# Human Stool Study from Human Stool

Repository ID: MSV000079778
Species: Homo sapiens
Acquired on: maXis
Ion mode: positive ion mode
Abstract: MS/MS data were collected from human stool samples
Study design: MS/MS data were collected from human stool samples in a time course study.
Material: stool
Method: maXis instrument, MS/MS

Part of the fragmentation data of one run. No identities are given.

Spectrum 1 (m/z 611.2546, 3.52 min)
Peak m/z: 120.0807,136.0746,207.1050,215.1401,217.0915,235.1053,240.1288,260.0854,275.1756,279.1334,332.1181,350.1379,405.2859,407.1468,407.1896,412.0890,417.1732,492.2515,509.1657,520.2368,533.1395,611.2510
norm. int.: 29,14,12,8,11,9,9,12,15,9,10,9,10,14,9,8,17,20,9,9,10,100

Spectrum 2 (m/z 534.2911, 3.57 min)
Peak m/z: 120.0808,129.1007,141.1017,143.1177,156.0119,169.0977,176.1078,187.1077,187.1529,189.1232,201.1276,221.1287,249.1230,251.1260,286.1756,287.1768,307.0033,328.1599,387.2205,428.2633,441.2439,458.2735
norm. int.: 17,7,56,8,7,74,32,9,8,19,9,25,10,20,100,22,9,8,9,8,7,7

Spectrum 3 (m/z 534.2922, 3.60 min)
Peak m/z: 120.0831,129.1043,136.0767,141.1028,156.0106,169.0966,171.1118,176.1069,185.1286,199.1055,201.1222,209.1001,221.1284,237.1288,249.1191,251.1269,253.1440,286.1768,307.0056,319.1847,458.2731,459.2767
norm. int.: 27,27,15,54,24,85,16,42,20,18,16,15,25,20,20,15,16,100,38,15,19,15

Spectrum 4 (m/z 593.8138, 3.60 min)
Peak m/z: 110.0736,116.0721,141.1034,155.0700,156.0140,159.1084,183.0707,197.1305,242.1471,279.1346,287.0238,307.0023,307.0703,308.0038,308.9984,309.1348,309.9994,310.9956,311.1883,325.0092,327.0104,559.2617
norm. int.: 3,3,2,3,4,3,3,3,3,7,3,100,3,21,45,4,7,4,3,4,3,2

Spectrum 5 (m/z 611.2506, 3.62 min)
Peak m/z: 110.0720,122.0751,156.0130,187.0979,197.0763,218.1641,226.1216,235.1055,311.1479,324.1924,327.1442,327.2334,373.1850,390.1660,403.2304,417.1700,418.1733,512.7736,551.2420,592.2691,593.2430,611.2509
norm. int.: 11,7,9,9,8,8,8,8,8,8,8,9,7,7,7,46,19,7,9,7,17,100

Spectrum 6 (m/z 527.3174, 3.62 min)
Peak m/z: 110.0713,120.0810,136.0749,141.0980,156.0128,157.1363,183.1135,187.1072,187.1415,188.1062,197.1202,200.1404,227.1723,228.1344,229.1573,243.1387,245.1009,247.1111,285.0272,314.1734,314.2042,395.2473
norm. int.: 19,20,19,19,44,21,22,80,18,18,18,86,22,100,21,21,24,19,19,21,21,18

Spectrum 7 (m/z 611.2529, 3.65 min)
Peak m/z: 103.0735,155.0909,156.0110,227.1040,258.1469,281.1561,285.0198,307.0044,309.0019,322.9757,324.9626,327.2307,340.1841,384.2655,397.1109,407.1597,415.0023,447.0330,475.8081,593.2469,609.2730,611.2489
norm. int.: 12,10,15,13,10,14,15,11,18,13,12,15,12,11,12,10,13,11,11,16,12,100

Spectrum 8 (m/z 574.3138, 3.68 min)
Peak m/z: 108.0453,120.0817,129.1024,136.0740,156.0128,157.0141,158.0066,185.1639,201.1249,215.1392,233.1544,243.1332,265.1497,285.0195,286.0230,287.0168,288.0195,289.0170,347.2100,385.2226,464.2959,516.2649
norm. int.: 25,15,18,7,100,8,17,8,6,22,8,15,7,24,12,40,18,10,8,22,6,8

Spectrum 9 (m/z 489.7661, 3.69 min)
Peak m/z: 110.0713,120.0812,121.0841,129.1026,136.0755,141.1040,155.0924,159.1125,177.0960,181.1111,183.1132,188.0719,201.1242,207.1501,215.1371,221.1307,229.1188,230.0762,237.1205,343.1646,452.2302,485.2303
norm. int.: 27,100,19,82,23,21,21,31,20,21,25,20,41,21,60,25,30,59,30,47,22,20

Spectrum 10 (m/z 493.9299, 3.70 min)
Peak m/z: 110.0723,120.0813,136.0764,159.1136,173.1236,188.0659,200.1436,203.1200,205.0982,209.1030,215.1392,216.1383,231.1481,257.1414,275.1170,285.1389,315.1364,322.1880,346.1698,387.7004,404.1984,419.1960
norm. int.: 100,62,36,38,24,30,26,28,37,39,64,41,24,30,49,25,26,35,23,23,23,23

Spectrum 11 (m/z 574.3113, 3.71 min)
Peak m/z: 117.9967,120.0806,129.1059,156.0119,157.0166,158.0076,159.0934,199.0723,213.0933,213.1576,215.1386,233.1549,243.1369,266.0773,285.0157,286.0268,287.0178,288.0224,313.2262,321.1056,366.0923,385.2231
norm. int.: 15,27,34,100,15,35,25,15,18,21,23,17,19,15,36,28,67,20,17,17,19,23

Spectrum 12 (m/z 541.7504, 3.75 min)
Peak m/z: 104.0518,110.0706,132.1016,166.0581,167.0811,181.1079,184.1094,192.0763,203.1371,209.1028,209.1392,212.1031,237.1307,238.1178,265.1246,283.1360,308.1700,397.2024,423.2007,467.1860,538.2223,539.2304
norm. int.: 12,27,14,9,11,22,11,26,9,100,10,37,8,33,8,9,20,13,18,13,44,18

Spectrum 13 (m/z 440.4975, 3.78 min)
Peak m/z: 110.0714,120.0816,131.0809,132.0863,155.0876,157.1342,159.0766,166.0601,175.0706,181.1085,192.0743,201.1212,203.0684,209.1028,210.1058,215.1390,229.1523,253.1648,254.1444,266.1591,322.1859,337.1979
norm. int.: 100,19,59,17,12,12,13,17,13,32,11,16,15,43,15,13,13,13,12,25,12,17

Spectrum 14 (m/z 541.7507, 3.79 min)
Peak m/z: 110.0733,129.1028,132.1035,156.0128,181.1085,192.0793,209.1010,210.1023,210.1500,212.1053,228.1417,238.1151,257.0903,285.0155,308.1686,347.1660,349.1328,360.1628,371.1909,538.2220,539.1606,539.2157
norm. int.: 54,33,26,27,49,62,100,40,26,29,33,43,28,30,29,63,26,26,26,64,27,26

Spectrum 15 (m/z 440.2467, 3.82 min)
Peak m/z: 110.0726,120.0831,129.1036,131.0799,136.0777,156.0772,157.0601,157.1328,159.0772,171.1107,178.1371,185.1595,207.1136,209.1060,215.1381,229.1530,235.1189,237.1219,253.1251,266.1617,316.1634,349.1553
norm. int.: 100,33,33,39,21,36,23,26,21,21,21,34,26,26,81,37,36,23,42,29,21,21

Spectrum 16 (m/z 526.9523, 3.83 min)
Peak m/z: 110.0729,120.0815,121.0831,129.1032,166.0850,167.1195,181.1062,185.1641,186.1285,186.1686,187.1063,209.1011,215.1389,216.1414,249.1235,253.1186,285.1353,312.1922,322.1872,324.1458,346.1610,525.2860
norm. int.: 56,100,15,28,22,18,15,51,20,18,37,24,76,20,52,27,18,39,24,18,17,44

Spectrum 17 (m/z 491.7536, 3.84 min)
Peak m/z: 110.0730,120.0824,136.0767,141.1033,156.0754,157.1363,159.0897,169.0980,169.1345,170.1022,178.1339,179.1382,187.1075,194.1186,222.0865,223.1553,224.1564,251.1499,259.1124,270.1399,298.1397,305.0475
norm. int.: 44,39,18,17,10,9,11,19,9,9,21,17,100,14,10,64,10,49,10,16,30,10

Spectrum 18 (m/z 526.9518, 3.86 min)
Peak m/z: 110.0720,120.0802,129.1037,156.0750,161.0954,166.0639,166.0855,185.1661,187.1060,200.1346,209.1040,215.1377,229.1534,239.0876,241.1174,249.1225,253.1155,277.1121,285.1313,312.1925,431.2503,525.2874
norm. int.: 44,100,35,37,25,37,35,37,45,28,54,47,32,27,25,41,40,25,43,26,28,39

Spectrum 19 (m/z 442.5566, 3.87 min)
Peak m/z: 110.0707,120.0815,121.0858,129.1015,136.0750,144.0830,153.1075,156.0757,162.0936,186.1230,187.1436,196.1125,207.1138,208.1131,215.1393,220.1104,230.1441,235.1162,236.1195,251.1510,253.1289,283.1558
norm. int.: 63,98,22,27,33,33,20,95,30,19,21,19,100,25,97,23,31,37,21,22,83,20

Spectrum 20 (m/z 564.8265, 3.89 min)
Peak m/z: 110.0742,129.1005,136.0750,169.0973,183.1221,212.1018,215.1406,229.0923,249.1576,277.1571,278.1130,308.1251,326.1438,348.1865,380.1618,386.1367,397.1721,426.7538,439.2333,440.2176,510.2550,563.2693
norm. int.: 29,35,100,35,26,20,42,23,62,49,20,24,53,20,26,20,27,28,19,22,20,20

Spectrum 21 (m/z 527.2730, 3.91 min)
Peak m/z: 110.0719,120.0809,141.1015,166.0594,169.0961,181.1072,187.1074,188.1079,192.0774,209.1030,210.1069,223.1574,259.1024,277.1155,279.1461,298.1396,304.1804,322.1872,323.1895,376.1964,411.2271,445.2084
norm. int.: 11,26,7,9,12,13,100,6,16,64,11,4,6,6,6,14,4,28,10,5,5,5

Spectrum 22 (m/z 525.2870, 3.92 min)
Peak m/z: 110.0716,120.0813,141.1018,166.0609,169.0960,181.1072,187.1071,188.1115,191.1144,192.0770,209.1030,210.1054,223.1573,249.1210,251.1482,270.1456,288.1546,298.1376,322.1860,323.1893,376.1962,445.2113
norm. int.: 7,17,7,5,11,14,100,8,4,17,73,8,4,4,4,4,4,15,36,7,10,5

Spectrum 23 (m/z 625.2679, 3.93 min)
Peak m/z: 110.0741,136.0773,187.1055,213.0856,290.9313,331.9534,349.9593,393.9731,411.9819,415.9722,417.1757,455.9888,475.9957,477.9848,540.0039,541.0121,551.2350,558.0255,621.9536,622.0297,623.0295,625.2663
norm. int.: 5,5,7,5,4,5,5,8,5,8,6,5,8,10,11,6,6,7,6,100,31,27

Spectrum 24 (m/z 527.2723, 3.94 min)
Peak m/z: 110.0719,120.0818,136.0877,141.1023,166.0608,169.0971,181.1083,187.1079,188.1107,192.0767,201.0857,209.1033,210.1096,223.1559,251.1508,270.1458,288.1547,298.1390,322.1870,323.1907,445.2101,490.2771
norm. int.: 12,27,6,10,10,17,18,100,8,20,5,84,13,6,5,6,7,16,42,6,5,6

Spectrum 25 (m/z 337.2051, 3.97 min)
Peak m/z: 120.0826,129.1022,130.0661,130.1061,132.0814,139.0872,141.1037,157.1332,158.0577,159.0918,160.0948,169.0999,170.0605,171.0618,171.0911,186.1229,187.0902,196.1066,199.0873,227.0815,246.1811,303.2032
norm. int.: 13,93,29,9,30,7,21,41,8,100,12,8,47,11,9,35,8,8,12,14,11,9

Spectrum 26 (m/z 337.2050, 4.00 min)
Peak m/z: 120.0816,129.1021,130.0664,132.0800,141.1064,144.0797,147.1165,157.1335,158.0593,159.0632,159.0928,160.0952,170.0592,171.0882,183.1478,186.1232,199.0884,227.0811,246.1810,272.1707,303.2032,327.1869
norm. int.: 26,100,40,30,13,19,17,36,11,14,92,15,50,11,10,23,15,10,11,10,19,11

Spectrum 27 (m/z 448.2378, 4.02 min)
Peak m/z: 110.0719,120.0802,129.1028,130.0630,132.0820,135.0785,136.0750,144.0803,150.0937,157.1041,157.1332,159.0916,160.0921,181.0978,187.0880,191.0884,240.1463,245.0899,246.0910,269.1280,399.2324,446.2166
norm. int.: 23,43,24,36,53,27,24,61,30,25,81,92,24,23,30,25,22,100,28,32,23,37

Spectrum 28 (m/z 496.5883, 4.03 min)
Peak m/z: 103.0543,110.0729,120.0803,129.1051,136.0768,137.0912,155.1144,157.1353,166.0593,187.1028,194.1165,203.0667,209.1020,212.1000,223.1555,229.1592,260.0857,271.1487,286.1411,287.0928,322.1836,444.1985
norm. int.: 23,38,100,51,23,14,17,15,14,14,21,16,16,19,16,19,16,15,18,15,24,15

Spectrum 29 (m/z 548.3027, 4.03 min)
Peak m/z: 120.0817,129.0994,136.0764,137.0764,143.1185,169.0963,171.0795,173.0899,173.1295,188.1017,201.1267,203.1339,207.1269,212.1385,213.1582,215.1394,238.1376,258.1075,294.1910,298.1158,369.2246,411.1572
norm. int.: 39,36,89,19,25,30,18,23,18,23,27,18,23,19,25,100,18,18,18,19,18,18

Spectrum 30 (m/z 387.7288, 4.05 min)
Peak m/z: 110.0699,113.1058,129.1033,130.0643,130.1046,141.1013,144.0748,145.0982,157.1369,158.0650,159.0919,160.0940,169.1351,170.0583,186.1234,187.0872,199.0899,227.0812,239.0902,245.1141,272.1677,303.2016
norm. int.: 19,15,92,22,27,31,20,83,22,14,100,20,14,31,44,19,14,20,15,19,18,19

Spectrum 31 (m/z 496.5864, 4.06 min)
Peak m/z: 102.0539,120.0820,129.1034,130.0470,136.0750,164.0706,166.0866,173.1291,178.1314,182.0806,187.0627,201.1222,207.1144,214.1221,217.0934,228.0874,229.1518,263.1025,297.1503,307.1581,336.1117,403.2379
norm. int.: 23,100,74,24,37,27,24,74,37,34,24,39,26,23,47,29,23,24,24,23,25,28

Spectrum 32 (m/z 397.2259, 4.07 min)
Peak m/z: 120.0816,128.1060,129.1023,139.0858,173.1282,174.1307,184.1084,186.1262,201.1244,209.0927,226.1182,231.1489,233.1631,244.1279,258.1599,261.1597,295.1642,304.1631,363.1996,373.1856,391.1977,392.1992
norm. int.: 37,12,94,6,100,14,13,7,12,28,39,7,11,33,12,6,9,11,7,14,19,7

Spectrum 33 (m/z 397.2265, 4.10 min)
Peak m/z: 120.0810,128.1093,129.1026,130.1061,173.1286,174.1321,184.1073,186.1268,201.1232,209.0910,210.0915,226.1175,227.1021,233.1625,244.1286,258.1623,259.1602,295.1618,304.1617,338.1456,373.1861,391.1996
norm. int.: 47,15,84,10,100,10,12,12,15,33,10,38,9,9,31,19,9,8,14,10,20,12

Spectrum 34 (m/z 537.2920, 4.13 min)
Peak m/z: 120.0817,129.1016,130.0599,136.0758,137.0805,173.1276,181.1101,186.1225,193.1489,202.0914,212.1331,215.1394,216.1395,235.1102,243.1335,244.1374,265.1134,293.1092,295.1645,296.1255,332.1301,340.1607
norm. int.: 21,10,8,100,15,10,9,11,9,8,10,49,16,10,28,10,14,10,16,9,9,8

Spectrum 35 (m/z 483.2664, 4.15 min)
Peak m/z: 110.0741,120.0830,128.1081,129.1028,132.1021,135.0741,136.0764,147.1130,173.1277,191.0759,215.1387,226.1177,244.0987,250.1204,261.0852,278.1080,279.0961,297.1250,311.1953,393.1374,394.1480,417.2121
norm. int.: 33,26,26,39,25,27,37,22,100,32,21,23,22,41,22,41,22,25,22,39,24,29

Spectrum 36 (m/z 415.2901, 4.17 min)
Peak m/z: 110.0710,120.0785,129.1030,132.0784,136.0766,154.1259,157.1340,159.0908,181.0600,185.1274,185.1622,187.0914,221.1284,222.1313,231.1714,239.1374,241.0917,259.1221,279.1000,283.1159,294.1549,413.2754
norm. int.: 21,48,27,20,22,18,100,20,39,53,28,27,34,20,36,25,20,23,21,18,25,24

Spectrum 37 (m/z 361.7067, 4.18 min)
Peak m/z: 103.0560,120.0803,121.0848,128.1068,129.1032,130.1039,139.0877,143.1205,156.1102,173.1286,174.1310,184.1069,186.1287,198.1272,208.1078,209.0924,226.1191,244.1280,245.1287,258.1590,279.1706,304.1645
norm. int.: 11,80,11,21,100,12,18,9,8,96,14,21,8,8,8,56,34,31,8,9,12,16

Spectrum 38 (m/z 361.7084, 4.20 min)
Peak m/z: 120.0810,121.0844,128.1075,129.1033,130.1041,139.0870,156.1119,173.1284,174.1314,184.1080,186.1265,209.0923,210.0936,226.1187,227.1033,229.1349,231.1454,244.1293,258.1606,279.1703,304.1666,355.1709
norm. int.: 60,9,13,100,9,11,5,77,8,22,6,50,7,33,6,5,5,27,12,11,13,6

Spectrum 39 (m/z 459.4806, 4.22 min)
Peak m/z: 110.0715,120.0830,130.0650,130.0859,136.0771,152.1066,160.0768,173.1257,192.1008,200.0985,201.1206,207.1215,225.1079,227.1131,233.1245,235.1170,237.1225,251.1270,283.1431,285.1386,353.1580,427.1943
norm. int.: 86,100,35,26,71,21,22,24,29,22,28,23,22,24,22,42,55,21,38,24,26,24

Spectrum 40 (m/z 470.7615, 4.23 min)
Peak m/z: 103.0548,120.0816,129.1038,130.0868,136.0789,147.1145,155.0826,171.1138,175.1248,181.0989,199.1085,207.1133,217.1333,231.1572,233.1638,248.1625,261.1568,282.1469,308.1448,428.2504,446.2606,447.2661
norm. int.: 14,100,22,17,12,19,9,20,11,16,20,13,9,11,33,17,18,15,9,20,28,10

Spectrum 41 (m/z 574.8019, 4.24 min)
Peak m/z: 120.0832,136.0764,155.0700,157.0975,166.0852,185.0922,185.1275,201.1250,224.0994,239.1574,240.1258,242.1116,279.1722,363.6893,370.1740,397.7284,406.2338,406.2386,421.7233,428.2478,470.2876,498.2245
norm. int.: 83,39,31,41,100,41,30,36,36,33,35,36,30,37,52,29,31,37,43,29,33,27

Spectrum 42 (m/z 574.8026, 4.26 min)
Peak m/z: 101.0694,120.0817,129.1020,157.1003,166.0864,167.0876,185.0917,187.1076,201.1237,215.1371,221.0906,240.1346,272.1407,363.6843,370.1776,400.2387,406.2307,429.2010,470.2552,482.2211,514.2175,572.1879
norm. int.: 25,100,46,41,29,28,53,26,41,29,27,40,25,25,26,26,29,25,26,29,30,27

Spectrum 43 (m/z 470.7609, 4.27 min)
Peak m/z: 120.0809,129.1018,136.0749,171.1139,181.0966,187.1058,199.1789,203.1104,207.1111,215.1366,228.0986,230.1434,234.1670,243.1372,297.0979,343.1568,343.1961,366.0848,376.1968,405.1770,414.2377,446.2631
norm. int.: 100,17,24,22,21,26,20,19,22,24,19,19,19,18,21,22,17,23,17,18,17,20

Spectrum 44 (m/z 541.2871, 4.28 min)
Peak m/z: 110.0722,120.0813,141.1022,169.0965,170.0968,178.1311,187.1072,189.1227,201.1265,206.1308,223.1551,231.1114,249.1248,251.1497,252.1542,270.1451,286.1758,287.1792,298.1380,419.2354,445.2072,528.2441
norm. int.: 82,31,85,75,15,29,13,19,12,14,100,16,15,97,13,14,56,15,53,16,14,16

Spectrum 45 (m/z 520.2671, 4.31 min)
Peak m/z: 110.0723,115.0503,120.0815,129.1019,130.0515,143.1180,157.0604,166.0589,171.1119,175.0700,181.1066,192.0765,203.0648,209.1019,223.1558,230.0762,237.1249,251.1500,252.1455,260.0859,286.1383,379.2060
norm. int.: 81,44,91,83,24,21,100,25,28,63,30,22,36,55,24,22,27,31,22,33,21,26

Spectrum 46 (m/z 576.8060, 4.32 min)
Peak m/z: 110.0728,120.0809,141.1020,166.0607,169.0974,181.1078,187.1095,189.1234,192.0761,199.1066,209.1026,210.1050,286.1741,287.1796,298.1385,304.1745,322.1869,323.1905,376.1960,445.2070,490.2743,528.2421
norm. int.: 7,21,48,11,72,13,7,19,27,6,100,10,71,13,22,9,82,16,8,13,10,11

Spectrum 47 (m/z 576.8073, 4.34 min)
Peak m/z: 110.0714,120.0815,141.1025,166.0613,169.0968,170.1003,181.1075,189.1227,192.0762,209.1035,210.1061,270.1423,286.1758,287.1779,298.1393,322.1874,323.1900,376.1967,445.2090,490.2780,528.2446,546.2557
norm. int.: 12,34,45,11,65,6,14,14,19,100,8,6,59,12,22,58,13,7,6,6,8,5

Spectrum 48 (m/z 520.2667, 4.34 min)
Peak m/z: 110.0721,120.0816,129.1024,131.0803,141.1019,143.1206,157.0618,166.0620,171.1113,175.0722,181.1116,192.0729,209.1014,221.1299,228.1280,233.1609,240.1323,251.1480,263.1380,286.1526,379.2023,383.2900
norm. int.: 45,100,28,19,19,19,42,14,16,26,17,14,18,13,13,16,16,29,17,14,14,13

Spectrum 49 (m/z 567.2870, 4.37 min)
Peak m/z: 102.0562,110.0701,129.1018,136.0764,137.0800,152.0794,159.0965,166.0581,187.1046,207.1245,209.1024,221.0908,235.1133,235.1490,265.1161,302.1475,303.1568,348.1933,350.1370,350.1797,370.0959,437.2532
norm. int.: 9,11,14,100,16,9,10,9,10,9,15,9,13,9,22,14,12,10,14,12,9,21

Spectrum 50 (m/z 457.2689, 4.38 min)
Peak m/z: 102.0588,126.0548,127.0848,129.1032,132.1035,136.0742,155.0805,159.0907,169.1015,171.0771,186.1273,187.1152,187.1470,189.0859,199.1815,217.0794,218.0828,242.1820,271.2099,325.1747,430.3104,453.2856
norm. int.: 34,31,24,42,28,57,43,40,25,56,30,23,24,100,37,30,23,25,26,23,24,22

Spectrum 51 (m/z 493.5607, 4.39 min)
Peak m/z: 110.0715,111.0722,119.0501,120.0816,129.1024,136.0763,162.1022,166.0617,174.0938,177.0914,179.0980,195.0884,201.1230,212.1247,235.1171,237.1231,238.1254,283.1439,382.1420,394.1791,397.6891,400.1596
norm. int.: 100,27,22,62,25,65,22,26,34,20,21,43,27,27,59,93,22,23,27,23,22,30

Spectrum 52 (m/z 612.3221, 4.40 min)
Peak m/z: 110.0736,120.0810,129.1059,141.1007,169.0955,182.0822,187.1079,189.1218,229.1149,231.1149,235.1214,240.1695,262.1281,280.1390,281.1419,286.1754,287.1851,298.1416,393.2232,394.2241,490.2755,561.3243
norm. int.: 26,24,18,38,56,14,19,17,15,15,14,14,22,100,18,55,18,14,57,24,14,14

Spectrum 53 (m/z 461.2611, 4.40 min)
Peak m/z: 110.0725,115.0556,120.0811,129.1041,132.0779,136.0771,144.0814,159.0910,189.1118,196.0991,199.1842,209.0549,215.1019,215.1353,217.0987,235.1178,245.1867,259.1093,287.1434,321.1333,332.2411,459.2805
norm. int.: 27,27,45,23,24,50,24,100,24,27,33,23,25,23,29,33,23,73,27,35,31,48

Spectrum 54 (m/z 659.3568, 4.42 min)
Peak m/z: 120.0815,129.1026,131.0838,147.0757,157.0607,157.1003,159.0780,175.0709,226.1555,228.0980,229.1268,229.1535,230.1572,246.1076,268.1310,305.1430,333.1388,472.2919,493.2905,559.3271,610.3571,659.3579
norm. int.: 9,17,11,20,19,9,9,16,27,49,9,100,22,19,23,9,14,17,11,9,10,9

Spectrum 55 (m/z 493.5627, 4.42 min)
Peak m/z: 110.0729,120.0798,129.1019,136.0771,138.0691,145.0607,162.1021,163.1031,166.0610,166.0813,173.0930,192.1017,195.0879,201.1212,212.1209,225.0982,235.1177,237.1225,238.1227,278.1147,285.1397,400.1661
norm. int.: 100,53,33,94,22,25,21,18,29,16,22,21,18,17,39,23,32,64,27,17,18,29

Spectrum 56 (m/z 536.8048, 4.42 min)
Peak m/z: 110.0617,110.0750,115.0871,120.0822,129.1009,157.0987,171.1168,183.1483,185.0936,190.0876,199.1805,219.1190,226.1544,229.1549,230.1613,268.1283,286.1382,298.2032,313.1864,377.2259,469.2282,495.2815
norm. int.: 28,26,51,100,39,69,35,25,30,30,44,46,97,91,37,25,34,26,26,24,29,30

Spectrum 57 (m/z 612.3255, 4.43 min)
Peak m/z: 110.0725,120.0795,129.1015,131.0820,157.0979,159.0763,169.0989,187.1089,199.1105,201.1267,224.1073,226.1572,229.1559,280.1398,286.1725,313.1892,365.2306,373.2213,376.2239,393.2199,493.2859,493.7808
norm. int.: 22,23,38,28,22,33,20,32,29,15,17,44,100,58,18,15,17,16,19,23,18,20

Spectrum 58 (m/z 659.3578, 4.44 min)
Peak m/z: 147.0769,157.0611,159.0774,171.1120,175.0705,199.1107,226.1541,228.0989,229.1549,230.1581,246.1078,268.1278,307.2134,313.1877,315.1325,333.1382,376.2228,472.2952,493.2831,511.2875,512.2901,559.3223
norm. int.: 17,28,10,13,23,13,41,42,100,12,24,9,11,15,11,28,9,13,10,9,9,9

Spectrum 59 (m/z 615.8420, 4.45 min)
Peak m/z: 120.0812,131.0816,157.1003,159.0762,172.1176,185.0931,215.1369,226.1544,229.1554,230.1552,246.1094,250.1138,268.1314,286.1410,296.1808,307.2095,325.2180,376.2235,493.2911,536.8032,559.3185,610.3616
norm. int.: 11,28,11,27,7,8,16,31,100,11,9,7,12,9,8,7,14,10,20,8,8,7

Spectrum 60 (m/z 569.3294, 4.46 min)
Peak m/z: 101.0725,110.0728,120.0815,129.0654,136.0757,183.1128,184.1124,192.0789,197.1304,209.1053,211.1075,214.1541,228.1341,229.1517,231.1688,242.1529,311.1723,339.1663,340.1692,341.2183,424.2503,452.2536
norm. int.: 21,13,7,5,7,39,9,5,10,8,23,5,11,9,13,5,7,100,14,5,7,11

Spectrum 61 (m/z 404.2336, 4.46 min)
Peak m/z: 120.0814,128.1077,129.1026,173.1267,197.1274,200.1237,208.1427,209.0973,210.0166,211.0916,226.1233,227.1250,237.1168,244.1279,251.1166,257.1353,261.1061,269.1263,281.1600,304.1636,355.1764,399.2292
norm. int.: 78,20,100,94,22,23,20,23,20,23,29,28,20,25,23,21,24,58,20,21,20,26

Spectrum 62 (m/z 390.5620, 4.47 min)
Peak m/z: 110.0723,120.0818,129.1031,157.1336,178.1354,195.0406,207.0908,212.1164,225.0969,233.1684,235.0863,236.0695,253.0947,257.1400,264.0763,285.1301,304.1035,339.1418,349.1266,350.1143,367.1405,378.1037
norm. int.: 100,60,80,38,24,18,19,18,21,26,21,21,51,30,17,20,24,20,33,27,67,18

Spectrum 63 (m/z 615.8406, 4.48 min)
Peak m/z: 110.0687,129.1035,131.0828,132.0854,157.0973,159.0757,169.0957,171.1103,185.0907,187.1095,199.1034,215.0997,215.1376,226.1549,229.1553,230.1527,301.1275,313.1880,354.6987,371.0727,493.2996,585.3244
norm. int.: 12,24,17,12,15,47,15,21,19,12,12,23,20,28,100,16,12,12,13,14,14,19
